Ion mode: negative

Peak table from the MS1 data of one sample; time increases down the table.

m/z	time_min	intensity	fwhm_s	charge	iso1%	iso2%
600.091	4.80	1.0e1	2	-	-	-
859.254	4.81	3.1e1	4	-	-	-
926.168	4.81	1.9e1	3	-	-	-
503.165	4.81	1.8e1	4	-	-	-
927.206	4.81	9.1e0	3	-	-	-
113.022	4.81	8.6e0	4	-	-	-
195.067	4.82	2.3e1	6	-	-	-
115.919	4.82	1.0e1	5	-	-	-
753.232	4.83	2.8e1	5	-	-	-
604.046	4.83	2.1e1	5	-	-	-
871.340	4.83	6.1e0	4	-	-	-
118.995	4.84	6.1e0	6	-	-	-
102.952	4.86	1.5e1	3	-	-	-
761.263	4.87	9.1e0	4	-	-	-
422.997	4.90	3.2e1	5	-	-	-
650.187	4.90	2.3e1	7	-	-	-
778.055	4.90	1.4e1	4	-	-	-
1093.145	4.90	1.0e1	3	-	-	-
238.055	4.90	3.2e1	5	-	-	-
1806.229	4.90	3.0e1	3	1	87	-
1094.131	4.90	3.0e1	3	-	-	-
769.064	4.90	2.8e1	5	-	-	-
805.044	4.90	2.5e1	5	-	-	-
1129.076	4.90	2.0e1	4	-	-	-
807.051	4.90	2.0e1	4	-	-	-
358.130	4.90	1.7e1	4	-	-	-
402.139	4.91	3.6e1	4	-	-	-
153.056	4.91	2.0e1	3	-	-	-
489.958	4.91	1.8e1	4	-	-	-
751.100	4.91	1.8e1	4	-	-	-
152.047	4.91	1.7e1	5	-	-	-
1464.160	4.91	1.4e1	3	-	-	-
134.021	4.92	3.4e1	5	-	-	-
712.134	4.92	2.3e1	5	-	-	-
203.074	4.92	2.3e1	8	-	-	-
777.065	4.92	2.1e1	5	-	-	-
832.000	4.92	1.9e1	6	-	-	-
121.030	4.92	1.8e1	3	-	-	-
485.999	4.92	1.7e1	4	-	-	-
823.315	4.93	3.8e1	5	-	-	-
